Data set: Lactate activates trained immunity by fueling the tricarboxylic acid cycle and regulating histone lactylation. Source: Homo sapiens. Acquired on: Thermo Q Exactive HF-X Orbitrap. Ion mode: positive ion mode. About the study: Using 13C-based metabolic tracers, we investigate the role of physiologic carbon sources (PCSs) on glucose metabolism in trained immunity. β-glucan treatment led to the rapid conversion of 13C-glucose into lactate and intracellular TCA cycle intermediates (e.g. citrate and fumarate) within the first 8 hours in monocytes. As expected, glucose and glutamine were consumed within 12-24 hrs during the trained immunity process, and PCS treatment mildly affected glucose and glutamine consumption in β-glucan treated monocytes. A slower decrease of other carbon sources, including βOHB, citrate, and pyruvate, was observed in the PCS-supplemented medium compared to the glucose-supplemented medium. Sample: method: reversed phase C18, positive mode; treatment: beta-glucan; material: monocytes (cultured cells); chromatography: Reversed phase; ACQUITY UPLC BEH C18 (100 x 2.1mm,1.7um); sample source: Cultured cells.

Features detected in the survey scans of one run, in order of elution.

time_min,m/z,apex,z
1.38,143.9589,3.3e5,-
1.38,103.0389,2.2e5,-
1.38,132.0984,7.0e4,-
1.38,154.0498,1.1e4,-
1.38,148.0868,8.0e3,-
1.41,89.0790,1.6e5,-
1.41,117.9797,6.4e4,-
1.41,148.9770,6.0e4,-
1.41,78.9970,2.7e4,-
1.41,151.0753,1.2e4,-
1.41,111.0917,8.4e3,-
1.41,85.0760,7.1e3,-
1.44,89.1150,3.2e5,-
1.44,74.0600,1.6e5,-
1.44,130.9665,1.5e5,-
1.44,106.9919,3.2e4,-
1.44,154.0847,1.3e4,-
1.44,128.9711,1.1e4,-
1.44,140.0818,1.1e4,-
1.44,103.9429,8.1e3,-
1.44,143.1178,7.1e3,-
1.47,143.9590,3.3e5,-
1.47,142.9664,3.2e5,-
1.47,139.9632,1.3e5,-
1.47,85.0648,1.1e5,-
1.47,131.0704,6.1e4,-
1.47,112.9558,3.8e4,-
1.47,139.0389,1.9e4,-
1.47,98.9865,1.2e4,-
1.47,119.0703,9.4e3,-
1.50,129.0547,3.2e5,-
1.50,132.0775,3.2e5,-
1.50,133.0990,2.0e5,-
1.50,113.0597,1.4e5,-
1.50,125.9863,1.2e5,-
1.50,132.1099,8.1e4,-
1.50,132.0920,7.6e4,-
1.50,137.0424,4.9e4,-
1.50,135.1300,3.8e4,-
1.50,86.0419,3.0e4,-
1.50,86.0910,3.0e4,-
1.50,135.1486,2.5e4,-
1.50,86.1103,2.4e4,-
1.50,119.0452,1.0e4,-
1.52,84.9597,3.7e5,-
1.52,132.0985,2.9e5,-
1.52,132.2057,1.0e5,-
1.52,132.1288,7.2e4,-
1.52,132.0885,3.7e4,-
1.52,129.0294,2.0e4,-
1.52,126.1277,8.0e3,-
1.52,128.1435,7.6e3,-
1.52,92.0423,6.4e3,-
1.55,131.9986,1.7e5,1
1.55,132.5208,3.4e4,-
1.55,131.6845,3.3e4,-
1.55,156.9660,2.2e4,-
1.55,124.9559,1.8e4,-
1.55,154.9668,1.4e4,-
1.55,86.3170,1.1e4,-
1.55,123.0916,8.9e3,-
1.57,158.9613,2.1e5,-
1.57,86.0979,1.3e5,-
1.57,130.0080,4.8e4,-
1.57,131.6831,4.3e4,-
1.57,132.5218,3.8e4,-
1.57,86.0819,3.0e4,-
1.57,86.1029,2.5e4,-
1.57,85.8760,1.6e4,-
1.57,135.5548,1.4e4,-
1.57,140.0342,1.4e4,-
1.57,134.6878,1.3e4,-
1.57,137.9641,1.1e4,-
1.57,141.9833,1.1e4,-
1.57,86.3176,1.1e4,-
1.60,135.1246,5.8e4,-
1.60,135.1157,4.8e4,-
1.60,88.0770,3.9e4,-
1.60,86.1009,3.9e4,-
1.60,86.0994,3.5e4,-
1.60,89.1173,2.1e4,-
1.60,89.1188,1.8e4,-
1.60,114.9643,1.6e4,-
1.60,154.9817,1.1e4,-
1.62,96.9609,2.0e5,-
1.62,135.1255,4.1e4,-
1.62,101.9646,2.0e4,-
1.62,143.9697,1.8e4,-
1.62,94.9656,1.7e4,-
1.62,89.1178,1.3e4,-
1.65,127.0503,5.5e4,-
1.65,99.9691,4.8e4,-
1.65,94.0651,2.8e4,-
1.65,99.0917,8.9e3,-
1.65,74.0235,5.8e3,-
1.67,103.0389,1.7e5,-
1.67,132.2044,8.9e4,-
1.67,132.0955,5.8e4,-
1.67,138.0548,2.6e4,-
1.67,145.9296,2.4e4,-
1.67,134.0712,1.3e4,-
1.67,121.9661,1.1e4,-
1.67,85.0477,9.1e3,-
1.67,131.0816,8.9e3,-
1.67,98.0236,7.9e3,-
1.67,82.0651,7.5e3,-
1.67,107.0855,6.7e3,-
1.69,143.9589,3.6e5,-
1.69,142.9664,3.5e5,-
1.69,90.1186,2.6e5,-
1.69,91.0389,1.3e5,-
1.69,132.1109,9.4e4,-
1.69,134.1145,5.3e4,-
1.69,132.5227,3.3e4,-
1.69,134.1021,1.6e4,-
1.69,115.9748,1.0e4,-
1.69,114.9707,9.9e3,-
1.69,99.5122,7.4e3,-
1.69,125.9642,7.4e3,-
1.72,131.9987,1.9e5,-
1.72,111.0440,1.8e5,-
1.72,86.0422,7.2e4,-
1.72,135.0138,6.3e4,-
1.72,132.1290,6.3e4,-
1.72,135.2279,4.3e4,-
1.72,86.1014,2.9e4,-
1.72,141.1022,1.4e4,-
1.72,88.1322,1.2e4,-
1.72,131.0896,9.6e3,-
1.72,123.0916,9.0e3,-
1.72,123.0649,6.7e3,-
1.74,132.0929,1.1e5,-
1.74,93.0127,7.3e4,-
1.74,86.0913,4.2e4,-
1.74,124.9762,4.0e4,-
1.74,137.9640,1.4e4,-
1.80,145.0495,3.3e5,-
1.80,138.0428,2.6e5,-
1.80,83.0491,1.3e5,-
1.80,125.9863,1.2e5,-
1.80,128.0454,4.8e4,-
1.80,129.0294,1.5e4,-
1.80,89.4653,7.4e3,-
1.80,135.0552,7.0e3,-
1.80,88.5151,7.0e3,-
1.80,87.0553,5.7e3,-
1.83,103.0389,2.3e5,-
1.83,137.0424,1.4e5,-
1.83,113.0597,1.0e5,1
1.83,137.0742,2.5e4,-
1.83,147.0474,2.5e4,-
1.83,75.0261,2.3e4,-
1.83,152.0817,1.6e4,-
1.83,136.0386,6.9e3,-
1.85,114.9715,3.4e5,1
1.85,158.9613,1.9e5,-
1.85,153.0658,1.1e5,-
1.85,117.9797,6.7e4,-
1.85,137.1540,5.4e4,3
1.85,89.0417,3.3e4,-
1.85,116.0526,2.5e4,-
1.85,119.0855,2.2e4,-
1.85,112.9762,2.1e4,-
1.85,147.0651,1.8e4,-
1.85,137.0332,1.6e4,-
1.85,120.0255,1.1e4,-
1.85,136.9312,9.9e3,-
1.85,143.9624,8.8e3,-
1.85,148.0185,8.7e3,-
1.85,154.9417,6.1e3,-
1.85,106.0863,5.5e3,-
1.85,125.1073,4.6e3,-
1.88,152.0566,4.0e5,1
1.88,145.0495,3.4e5,-
1.88,74.0600,1.6e5,-
1.88,126.0549,9.5e4,-
1.88,144.9821,8.1e4,-
1.88,128.0706,6.0e4,-
1.88,107.0523,4.7e4,-
1.88,119.0352,9.8e3,-
1.88,103.9429,9.1e3,-
1.88,144.0372,7.7e3,-
1.88,147.1128,7.4e3,-
1.88,103.0583,6.2e3,-
1.88,129.0202,5.4e3,-
1.91,143.9590,4.0e5,-
1.91,137.1555,4.7e4,3
1.91,137.0163,3.3e4,-
1.91,140.9710,2.5e4,-
1.91,137.0314,1.1e4,-
1.91,137.0616,9.9e3,-
1.91,137.0652,8.4e3,-
1.91,110.0348,7.7e3,-
1.91,137.0211,6.5e3,-
1.91,76.0757,5.8e3,-
1.91,130.9491,5.5e3,-
1.93,131.9505,2.8e5,-
1.93,70.9579,2.7e4,-
1.93,136.6032,1.7e4,-
1.93,116.0342,8.7e3,-
1.93,148.0869,8.2e3,-
1.93,88.0232,6.8e3,-
1.96,137.0533,2.6e4,-
1.96,129.0295,1.4e4,-
1.96,114.9670,1.3e4,-
1.96,144.9975,1.3e4,-
1.96,141.0182,1.0e4,-
1.96,149.9529,8.1e3,-
1.99,123.0553,2.6e5,-
1.99,127.0390,2.0e5,-
1.99,74.0600,1.4e5,-
1.99,130.9664,1.4e5,-
1.99,89.9398,1.2e5,-
1.99,128.9537,1.1e4,-
1.99,105.0033,7.9e3,-
1.99,141.9833,6.5e3,-
1.99,154.0974,5.4e3,-
1.99,121.9727,5.2e3,-
2.02,148.9770,6.7e4,-
2.02,135.9454,5.0e4,-
2.02,97.0076,2.1e4,-
2.02,125.0347,5.3e3,-
2.05,115.0390,1.9e5,-
2.05,88.0771,2.7e4,-
2.05,119.0855,2.1e4,-
2.05,153.9559,8.4e3,-
2.08,159.9691,3.8e5,-
2.08,111.0441,2.6e5,1
2.08,83.0491,1.4e5,-
2.08,107.9504,3.2e4,-
2.08,122.5283,2.0e4,-
2.08,129.0574,1.3e4,-
2.08,113.5230,5.5e3,-
2.11,129.9513,3.0e4,-
2.11,125.0025,1.0e4,-
2.11,153.0737,7.6e3,-
2.11,125.9611,6.9e3,-
2.11,150.0761,6.8e3,-
2.11,129.9586,4.7e3,-
2.14,132.1019,3.7e5,-
2.14,128.0193,3.3e4,-
2.17,129.0294,1.4e4,-
2.17,128.9479,9.5e3,-
2.20,145.0495,2.7e5,-
2.20,123.0553,2.2e5,-
2.20,103.0389,1.9e5,-
2.20,126.9555,7.9e4,-
2.20,88.0779,1.6e4,-
2.20,117.0910,5.0e3,-
2.23,142.9664,2.1e5,-
2.23,88.0803,1.4e4,-
2.26,144.0655,2.3e5,1
2.26,111.0233,1.3e5,-
2.26,130.0168,6.4e3,-
2.29,132.1019,3.4e5,-
2.29,145.0495,2.8e5,-
2.29,87.0441,1.8e5,-
2.29,91.0390,1.5e5,-
2.29,155.9746,1.1e4,-
2.29,121.0318,5.6e3,-
2.29,86.0237,4.4e3,-
2.32,131.9504,2.1e5,-
2.32,74.0600,1.6e5,-
2.32,146.9613,1.5e5,-
2.32,157.9738,3.8e4,-
2.32,111.9683,3.7e4,-
2.32,143.9968,3.2e4,-
2.32,119.0855,2.2e4,-
2.32,137.0709,1.3e4,-
2.32,144.9660,1.0e4,-
2.32,113.9660,4.9e3,-
2.32,103.1310,4.8e3,-
2.32,104.9508,4.2e3,-
2.32,159.0288,3.4e3,-
2.32,140.1070,3.2e3,-
2.34,123.0553,2.1e5,-
2.34,139.0181,5.0e4,-
2.34,128.0818,3.1e4,-
2.34,150.0549,2.3e4,-
2.34,145.0971,1.0e4,-
2.34,130.9550,6.0e3,-
2.34,134.9623,5.5e3,-
2.34,133.9746,5.0e3,-
2.34,87.0635,4.9e3,-
2.34,157.0178,4.8e3,-
2.34,75.0553,4.1e3,-
2.37,73.0648,3.3e5,-
2.37,131.9742,9.4e4,-
2.37,88.1120,2.3e4,-
2.37,123.0650,6.8e3,-
2.37,115.0583,3.5e3,-
2.41,136.9531,1.6e4,-
2.41,149.9643,7.6e3,-
2.41,120.9809,4.1e3,-
2.41,148.9533,3.5e3,-
2.44,153.0407,2.7e5,1
2.44,74.0600,1.7e5,-
2.44,125.0389,1.6e5,-
2.44,115.0390,1.3e5,-
2.44,88.0747,2.6e4,-
2.44,142.0349,5.2e3,-
2.44,94.0287,4.2e3,-
2.44,145.1053,4.1e3,-
2.44,114.0634,4.1e3,-
2.44,102.0662,3.9e3,-
2.47,131.9504,2.6e5,-
2.47,88.0743,4.3e4,-
2.47,100.1121,2.7e4,-
2.47,88.0708,1.5e4,-
2.47,149.0445,9.5e3,-
2.47,149.9573,6.7e3,-
2.47,118.9492,4.3e3,-
2.47,137.0234,3.9e3,-
2.50,155.0339,2.5e4,-
2.50,144.0767,5.3e3,-
2.52,73.0648,3.7e5,-
2.52,91.0389,1.7e5,-
2.52,119.0855,2.0e4,-
2.52,70.0481,4.4e3,-
2.55,104.0706,8.5e4,-
2.55,144.0478,1.7e4,-
2.55,112.9668,7.4e3,-
2.55,159.1168,5.7e3,-
2.55,123.0633,4.9e3,-
2.55,103.0866,4.6e3,-
2.60,145.0495,2.4e5,-
2.60,123.0552,1.7e5,-
2.63,143.9590,4.1e5,-
2.63,126.9715,2.3e5,-
2.63,72.0808,1.2e5,-
2.63,117.9348,1.0e5,-
2.63,120.0836,6.8e4,-
2.63,88.0194,3.5e4,-
2.63,119.9913,3.4e4,-
2.63,88.0735,3.3e4,-
2.63,88.0906,2.3e4,-
2.63,157.0971,1.0e4,-
2.63,101.9397,7.6e3,-
2.63,110.0713,6.1e3,-
2.63,89.0417,4.9e3,-
2.66,104.0706,9.4e4,-
2.66,79.0542,5.3e4,-
2.66,73.9449,3.0e4,-
2.66,157.0859,1.0e4,-
2.66,100.9567,8.4e3,-
2.66,149.0709,6.8e3,-
2.69,107.0491,1.7e5,1
2.69,88.0739,7.1e4,-
2.69,127.1042,5.1e4,-
2.69,111.0811,2.6e4,-
2.69,158.0899,2.1e4,-
2.69,148.0756,1.9e4,-
2.69,120.0874,1.3e4,-
2.69,120.0570,1.3e4,-
2.69,133.9295,1.1e4,-
2.69,138.0913,7.5e3,-
2.69,115.9394,7.3e3,-
2.69,119.0730,6.7e3,-
2.69,114.0727,6.3e3,-
2.69,135.1168,6.0e3,-
2.69,115.9752,5.0e3,-
2.69,130.9426,4.3e3,-
2.72,73.0648,4.1e5,-
2.72,132.0767,2.3e5,-
2.72,91.0389,2.2e5,-
2.72,145.9544,1.6e5,-
2.72,128.9871,7.8e4,-
2.72,103.9555,5.3e4,-
2.72,91.0541,4.3e4,-
2.72,93.0699,3.4e4,-
2.72,77.0385,3.1e4,-
2.72,129.9552,2.9e4,-
2.72,140.0793,2.7e4,-
2.72,88.0903,2.4e4,-
2.72,88.0603,1.9e4,-
2.72,135.0232,1.1e4,-
2.72,146.9374,1.0e4,-
2.72,115.0632,1.0e4,-
2.72,87.8478,8.9e3,-
2.72,128.0342,7.6e3,-
2.72,106.9352,6.1e3,-
2.72,136.1121,5.6e3,-
2.75,127.0502,1.6e5,-
2.75,100.0756,1.4e5,1
2.75,99.0440,1.0e5,-
2.75,88.0707,2.5e4,-
2.75,81.0335,1.7e4,-
2.75,149.9530,1.0e4,-
2.75,88.3045,8.0e3,-
2.75,88.0662,5.5e3,-
2.75,87.9604,5.1e3,-
2.78,113.9637,4.3e5,-
2.78,73.0841,7.4e3,-
2.78,88.9319,5.2e3,-
2.80,132.9582,1.8e5,-
2.80,88.0739,8.1e4,-
2.80,88.3038,8.6e3,-
2.80,159.1168,4.4e3,-
2.83,97.0076,4.9e3,-
2.86,133.9295,1.0e4,-
